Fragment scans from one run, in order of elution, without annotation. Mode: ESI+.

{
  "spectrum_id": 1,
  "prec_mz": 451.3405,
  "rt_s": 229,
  "peaks": {"416.3612": 999,"59.0629": 851,"279.2310": 263,"392.2843": 255,"434.3661": 225,"60.0843": 193,"433.3727": 190,"433.3420": 173,"60.0644": 158,"391.3507": 115,"150.0240": 112,"433.3234": 86,"416.3949": 85,"409.2416": 67,"391.3060": 66,"88.1101": 62,"265.1517": 54,"127.0876": 47,"347.0134": 46,"84.0829": 38,"434.3945": 35,"102.1271": 34,"368.1994": 32,"162.1320": 32,"89.1195": 31,"60.0575": 26,"102.1064": 25,"224.0655": 25}
}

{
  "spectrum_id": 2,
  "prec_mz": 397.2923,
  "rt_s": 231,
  "peaks": {"397.2913": 999,"285.1691": 185,"155.0321": 175,"173.0420": 107,"216.9502": 56,"88.1110": 53,"338.9699": 51,"337.0002": 44,"137.1504": 32,"256.9637": 32,"102.1249": 27,"141.1017": 14,"256.1571": 11,"88.1184": 7,"59.0646": 6}
}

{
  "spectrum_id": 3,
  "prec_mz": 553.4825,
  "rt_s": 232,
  "peaks": {"489.4626": 999,"553.4830": 960,"517.4595": 884,"535.4714": 358,"255.2298": 304,"500.4421": 217,"493.3530": 186,"493.3295": 172,"59.0656": 156,"377.3427": 125,"293.2533": 110,"518.4670": 110,"499.4617": 108,"536.4780": 97,"517.4198": 73,"184.0753": 70,"536.4536": 67,"123.1164": 64,"481.4300": 64,"471.4392": 63,"405.3688": 58,"302.2226": 50,"273.2319": 48,"493.2502": 47,"493.2308": 43,"121.0975": 43,"475.3347": 42,"208.9782": 42}
}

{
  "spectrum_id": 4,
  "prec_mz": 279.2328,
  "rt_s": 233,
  "peaks": {"98.9761": 999,"159.0324": 577,"149.0219": 576,"158.9959": 431,"201.0468": 382,"279.2300": 238,"219.0903": 165,"219.0534": 163,"88.1137": 91,"219.0182": 45,"81.0704": 45,"95.0883": 39,"205.0879": 38,"173.0520": 37,"54.9888": 33,"67.0553": 29,"173.1265": 28,"121.0295": 27}
}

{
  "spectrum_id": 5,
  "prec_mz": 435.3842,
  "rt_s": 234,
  "peaks": {"435.3827": 999,"417.3725": 368,"305.2734": 123,"291.2367": 69,"88.1110": 65,"417.3854": 62,"88.1181": 61,"399.3603": 60,"121.1003": 55,"69.0760": 50,"245.2266": 47,"67.0574": 33,"417.3520": 31,"84.0857": 28,"155.1093": 25,"121.1189": 22,"93.0719": 10}
}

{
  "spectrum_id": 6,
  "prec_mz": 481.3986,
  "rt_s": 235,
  "peaks": {"446.3585": 999,"88.1129": 962,"89.1145": 340,"89.1180": 99,"256.9903": 84,"89.1244": 50}
}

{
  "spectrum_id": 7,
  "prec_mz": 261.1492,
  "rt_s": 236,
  "peaks": {"98.9753": 999,"140.0036": 407,"99.9800": 376,"201.0613": 204,"160.0438": 182,"201.0995": 175,"158.9997": 103,"201.0781": 87,"160.0014": 78,"160.0586": 78,"159.0442": 78,"141.0370": 73,"159.0360": 52,"158.0517": 52,"141.0468": 49,"140.9974": 24}
}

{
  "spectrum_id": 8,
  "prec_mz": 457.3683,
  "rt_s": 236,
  "peaks": {"457.3643": 999,"397.2975": 267,"207.0961": 113,"303.2325": 53,"173.0401": 36,"323.2309": 35,"285.1692": 29,"440.3576": 23,"280.2343": 22,"415.2998": 18,"305.2447": 17,"155.0340": 16,"397.3351": 13,"88.1132": 10,"88.1198": 10,"155.0409": 8}
}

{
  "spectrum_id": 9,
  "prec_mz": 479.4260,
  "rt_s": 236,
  "peaks": {"88.1129": 999,"89.1160": 220,"88.0757": 23}
}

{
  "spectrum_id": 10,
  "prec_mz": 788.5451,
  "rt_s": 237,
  "peaks": {"788.5426": 999,"184.0733": 124,"770.5325": 47,"398.3015": 21,"397.2888": 17,"754.5355": 12,"285.1747": 11,"185.0811": 9,"786.0104": 8,"597.4249": 7,"398.2860": 6}
}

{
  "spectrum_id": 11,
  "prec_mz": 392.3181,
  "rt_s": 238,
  "peaks": {"149.0237": 999,"150.0267": 517,"167.0343": 118,"168.0375": 63,"280.1627": 63,"71.0872": 34,"279.1586": 30,"57.0729": 25,"113.1338": 21,"121.0288": 21}
}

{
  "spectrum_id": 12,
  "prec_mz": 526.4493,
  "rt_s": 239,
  "peaks": {"526.4538": 999,"491.4436": 540,"88.1122": 354,"473.4473": 208,"473.4143": 193,"509.4436": 185,"508.3474": 169,"413.2552": 152,"455.4318": 146,"473.4282": 144,"185.0769": 121,"491.3737": 60,"186.0725": 56,"184.0747": 56,"88.0770": 38,"413.2757": 28,"311.2871": 24,"199.1637": 19,"133.1070": 16}
}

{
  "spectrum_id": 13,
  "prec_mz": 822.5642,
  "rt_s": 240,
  "peaks": {"804.5495": 999,"822.5595": 869,"184.0728": 216}
}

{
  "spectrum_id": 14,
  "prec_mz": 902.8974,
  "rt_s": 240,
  "peaks": {"886.3674": 999,"885.3649": 691,"768.2919": 78,"767.2881": 75,"808.3235": 62,"807.3208": 55,"887.3695": 54,"689.2412": 33,"649.2100": 27,"902.8948": 25,"690.2460": 24}
}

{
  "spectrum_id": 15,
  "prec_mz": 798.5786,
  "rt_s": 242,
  "peaks": {"780.5506": 999,"391.2843": 818,"184.0726": 217,"149.0229": 198,"279.1612": 68,"167.0333": 43,"261.1467": 34,"408.3108": 24}
}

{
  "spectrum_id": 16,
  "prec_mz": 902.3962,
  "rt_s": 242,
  "peaks": {"885.3646": 999,"886.3649": 172,"767.2869": 170,"807.3185": 140,"902.3922": 134,"887.3216": 82,"689.2404": 75,"649.2097": 69,"887.7656": 37,"887.0854": 34,"729.2716": 31,"882.5380": 31,"887.5469": 29,"886.8876": 24,"571.1630": 23,"886.6196": 22}
}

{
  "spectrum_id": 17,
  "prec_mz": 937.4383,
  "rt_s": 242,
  "peaks": {"885.3598": 999,"886.3652": 214,"902.3886": 118,"767.2928": 59,"807.3224": 55,"903.3913": 38,"937.4424": 38,"903.4171": 25,"88.1119": 24,"767.2673": 21}
}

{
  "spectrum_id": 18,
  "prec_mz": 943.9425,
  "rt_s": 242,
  "peaks": {"885.3633": 999,"886.3724": 420,"905.3405": 282,"59.0629": 145,"887.3794": 72,"905.8294": 70,"904.8428": 62,"767.2894": 58,"904.3459": 55,"941.4127": 54,"902.3854": 45,"807.3098": 42}
}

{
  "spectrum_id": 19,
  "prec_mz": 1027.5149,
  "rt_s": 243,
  "peaks": {"1027.5118": 999,"143.1528": 970,"967.3552": 560,"143.1171": 68,"907.3336": 46,"886.3710": 28,"886.3298": 25}
}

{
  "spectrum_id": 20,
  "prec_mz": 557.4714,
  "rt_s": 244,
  "peaks": {"437.4321": 999,"419.4251": 637,"465.4397": 560,"401.4015": 347,"437.4601": 226,"539.4706": 226,"413.2540": 176,"371.2411": 167,"353.3478": 163,"539.4880": 151,"221.1317": 129,"383.3377": 127,"557.4784": 124,"363.3468": 124,"185.1562": 118,"143.1096": 104,"521.4294": 99,"465.4161": 93,"195.1747": 91,"372.2344": 84,"213.1847": 63,"89.0639": 61,"163.1458": 55,"57.0710": 49,"71.0863": 37}
}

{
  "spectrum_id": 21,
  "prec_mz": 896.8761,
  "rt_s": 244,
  "peaks": {"891.3756": 999,"885.3703": 945,"886.3676": 243,"892.3806": 224,"896.8657": 111,"767.2767": 47,"886.4121": 36,"807.3505": 33,"184.0697": 31,"890.3831": 26,"878.6280": 26,"649.2213": 22,"888.3920": 21,"878.5850": 21,"878.5443": 21}
}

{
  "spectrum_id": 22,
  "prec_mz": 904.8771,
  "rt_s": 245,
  "peaks": {"888.3759": 999,"887.3730": 969,"885.3666": 322,"886.3708": 136,"769.2934": 80,"904.8690": 68,"809.3239": 68,"770.2938": 41,"889.3771": 35,"810.3271": 33,"768.2926": 30,"691.2469": 26,"767.2892": 23}
}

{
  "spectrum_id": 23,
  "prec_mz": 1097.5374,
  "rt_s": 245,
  "peaks": {"885.3669": 999,"886.3707": 259,"902.3924": 231,"903.3957": 52,"902.8961": 42,"767.2922": 30,"391.2844": 28,"807.3205": 21}
}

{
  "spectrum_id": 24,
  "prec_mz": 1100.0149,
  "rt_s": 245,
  "peaks": {"907.3440": 999,"885.3633": 969,"886.3688": 261,"908.3547": 240,"887.3703": 134,"902.3964": 89,"904.8738": 73,"888.3672": 66,"904.4019": 51,"904.8475": 46,"905.3755": 39,"1040.3706": 34,"905.4095": 30,"889.3844": 28,"903.3972": 26,"391.2834": 26,"767.2679": 24}
}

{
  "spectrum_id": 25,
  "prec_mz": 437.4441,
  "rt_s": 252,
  "peaks": {"392.2885": 999,"149.0230": 790,"150.0271": 334,"88.1139": 222,"437.4474": 193,"338.3421": 170,"167.0331": 127,"419.3835": 126,"391.2865": 108,"280.1638": 103,"350.3407": 90,"168.0366": 65,"279.1562": 55,"100.1139": 47,"256.9682": 46,"71.0871": 39,"256.2660": 37,"317.1803": 32,"261.1465": 30,"113.1313": 29,"262.1502": 28,"396.2887": 26,"377.2696": 26,"419.4205": 22,"384.3271": 20}
}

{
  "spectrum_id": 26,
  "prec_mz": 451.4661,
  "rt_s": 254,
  "peaks": {"451.4613": 999,"59.0633": 107,"434.4350": 40,"123.1192": 30,"378.3709": 27,"312.3253": 24,"84.0842": 23,"392.2839": 22,"102.1282": 20,"60.0847": 19,"149.0255": 18,"60.0654": 15,"58.0674": 12,"352.3510": 10,"433.3618": 9,"368.1938": 9,"88.1134": 7,"409.2412": 7,"369.2356": 7,"433.2807": 7,"296.1984": 6,"81.0722": 6,"140.1418": 6,"150.0233": 5,"391.2867": 5}
}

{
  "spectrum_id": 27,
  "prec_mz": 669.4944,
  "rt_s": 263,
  "peaks": {"669.4901": 999,"610.4182": 314,"486.4263": 198,"667.3467": 8,"446.4383": 7}
}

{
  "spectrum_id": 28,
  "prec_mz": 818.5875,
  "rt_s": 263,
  "peaks": {"818.5839": 999,"800.5745": 139,"184.0729": 125,"759.4523": 47,"635.4605": 29,"718.5007": 7,"678.4661": 5}
}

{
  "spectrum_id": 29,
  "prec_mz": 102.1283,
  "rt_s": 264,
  "peaks": {"102.1290": 999,"60.0840": 383,"60.0473": 225,"58.0682": 24,"57.0730": 11}
}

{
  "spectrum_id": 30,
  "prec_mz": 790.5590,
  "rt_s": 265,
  "peaks": {"790.5534": 999,"772.5457": 366,"184.0718": 317,"756.5492": 304,"754.5360": 51,"550.3434": 14,"605.5457": 10,"755.5266": 9,"702.4641": 9}
}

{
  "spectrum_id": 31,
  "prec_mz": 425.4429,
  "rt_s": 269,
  "peaks": {"88.1132": 999,"425.4427": 375,"88.0773": 72,"239.1496": 60,"408.3414": 43,"240.1491": 42,"102.1307": 40,"59.0630": 36,"338.2026": 24}
}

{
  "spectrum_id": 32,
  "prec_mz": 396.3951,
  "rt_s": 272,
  "peaks": {"59.0627": 999,"396.3949": 745,"338.3446": 69,"338.3337": 46,"295.1363": 45,"100.1145": 33,"185.1531": 29,"88.1161": 23,"351.3448": 23,"154.0348": 21}
}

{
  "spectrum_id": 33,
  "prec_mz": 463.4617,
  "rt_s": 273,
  "peaks": {"463.4628": 999,"428.2502": 531,"390.3773": 138,"403.2896": 99,"445.3768": 95,"178.9998": 42,"88.1119": 30,"446.4292": 29,"248.0659": 28,"164.9843": 26,"123.1160": 25,"247.0621": 22,"446.2744": 22,"177.0886": 20,"179.9964": 19,"324.3262": 17,"403.3500": 17,"427.3619": 15,"165.9816": 13,"111.1162": 11}
}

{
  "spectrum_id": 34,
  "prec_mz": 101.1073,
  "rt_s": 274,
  "peaks": {"101.1101": 999,"59.0621": 384,"84.0905": 224,"56.0587": 112,"55.0592": 75,"83.0920": 52,"55.0647": 15}
}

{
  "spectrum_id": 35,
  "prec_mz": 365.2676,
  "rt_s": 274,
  "peaks": {"365.2662": 999,"203.0565": 135,"282.1977": 113,"264.1701": 109,"264.1412": 73,"199.0194": 63,"347.2763": 62,"321.2292": 60,"222.0890": 50,"88.1127": 31,"83.0041": 20,"261.2440": 18,"245.0085": 17,"59.0623": 17}
}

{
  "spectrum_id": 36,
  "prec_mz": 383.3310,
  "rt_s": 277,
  "peaks": {"383.3290": 999,"323.0016": 100,"175.1174": 50,"247.2472": 48,"323.2181": 45,"301.0670": 35,"59.0640": 35,"88.1141": 33,"172.9789": 33,"157.0983": 29,"339.0067": 28,"325.2716": 27,"325.2845": 27,"81.0728": 27,"100.1154": 23,"218.9117": 22,"171.0961": 20,"84.0804": 19,"301.1478": 18,"109.1027": 11,"324.1779": 9,"296.2946": 9,"130.9326": 9,"252.1941": 8,"171.1201": 7}
}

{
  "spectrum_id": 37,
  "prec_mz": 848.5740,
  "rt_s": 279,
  "peaks": {"848.5745": 999,"830.5676": 662,"184.0729": 139,"789.4957": 72,"665.5065": 52}
}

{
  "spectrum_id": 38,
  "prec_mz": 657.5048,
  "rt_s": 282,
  "peaks": {"657.5051": 999,"599.4298": 360,"597.4208": 108,"558.4678": 35,"639.4996": 11,"597.4609": 9}
}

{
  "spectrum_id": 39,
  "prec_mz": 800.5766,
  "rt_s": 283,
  "peaks": {"782.5671": 999,"800.5771": 627,"184.0733": 209}
}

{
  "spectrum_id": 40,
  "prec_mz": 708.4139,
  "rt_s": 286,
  "peaks": {"708.4134": 999,"88.1140": 187,"184.0728": 34,"648.3530": 31,"318.3229": 20,"517.4587": 15,"374.0956": 13,"517.4764": 13,"619.4418": 11,"545.3414": 10,"503.4584": 10,"503.4774": 10}
}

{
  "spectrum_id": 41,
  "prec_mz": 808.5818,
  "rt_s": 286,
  "peaks": {"808.5757": 999,"790.5667": 181,"184.0736": 101,"790.6016": 52,"625.5154": 33,"749.4901": 26,"749.5170": 25,"749.4587": 7,"399.2527": 7,"649.5149": 6}
}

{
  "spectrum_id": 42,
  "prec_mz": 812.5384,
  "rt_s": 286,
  "peaks": {"812.5388": 999,"794.5652": 633,"184.0721": 279,"753.4580": 64,"337.2784": 62,"753.5053": 60,"629.5133": 52,"795.5272": 44,"752.4178": 42,"777.4840": 29,"752.5162": 28,"759.4688": 21,"627.5247": 19}
}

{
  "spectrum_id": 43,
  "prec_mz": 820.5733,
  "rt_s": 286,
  "peaks": {"761.4664": 999,"637.4761": 743,"817.9094": 26,"184.0711": 24,"760.4860": 22}
}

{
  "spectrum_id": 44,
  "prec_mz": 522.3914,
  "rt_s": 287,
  "peaks": {"522.3880": 999,"350.3784": 166,"132.1389": 146,"368.3889": 110,"184.0737": 82,"504.3799": 74,"448.3574": 52,"505.3123": 25,"463.3727": 24,"415.2793": 22,"104.1102": 21,"335.2706": 20,"520.7303": 13,"487.3708": 12,"86.0982": 8,"86.1037": 8,"368.4223": 5,"350.4089": 5}
}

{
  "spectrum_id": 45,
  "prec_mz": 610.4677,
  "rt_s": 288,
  "peaks": {"431.3869": 999,"610.4720": 677,"593.4614": 199,"165.0926": 168,"455.3388": 134,"165.0838": 86,"355.0717": 71,"490.2510": 69,"550.3061": 59,"593.5078": 46,"281.0511": 32,"266.9894": 31}
}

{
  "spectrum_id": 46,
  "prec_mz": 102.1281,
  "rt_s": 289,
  "peaks": {"102.1296": 999,"60.0843": 375,"60.0476": 338,"58.0691": 18,"57.0718": 12,"53.0056": 10,"74.0976": 8}
}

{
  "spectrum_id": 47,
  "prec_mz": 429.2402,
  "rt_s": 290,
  "peaks": {"429.2418": 999,"165.0957": 112,"88.1147": 13}
}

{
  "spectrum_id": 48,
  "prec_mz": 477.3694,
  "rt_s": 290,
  "peaks": {"477.3750": 999,"59.0616": 237,"445.3789": 166,"417.2968": 107,"445.3466": 74,"417.1914": 71,"102.1232": 53,"311.1775": 46,"269.1388": 43,"250.1784": 41}
}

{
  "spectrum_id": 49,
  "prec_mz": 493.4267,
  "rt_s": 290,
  "peaks": {"102.1281": 999,"103.1311": 258,"420.2391": 95,"364.1737": 77,"476.2951": 71,"392.2806": 56,"307.1065": 35,"100.1122": 34,"60.0836": 25}
}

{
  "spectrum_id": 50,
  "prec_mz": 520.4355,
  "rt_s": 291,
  "peaks": {"520.4390": 999,"102.1290": 874,"88.1151": 607,"184.0707": 410,"130.1670": 305,"503.1888": 240,"503.3114": 240,"355.0591": 151,"184.0814": 109,"371.0944": 103,"221.1318": 80,"60.0825": 62,"123.1179": 30}
}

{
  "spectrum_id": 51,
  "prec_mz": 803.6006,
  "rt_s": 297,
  "peaks": {"413.2657": 999,"785.5829": 602,"184.0726": 116,"745.5074": 26}
}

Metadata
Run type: pooled QC
Project: Metabolomics Workbench ST000672 - GNPS - Diabetic Microvascular Plasma/Tissue Comparison (part II)
MassIVE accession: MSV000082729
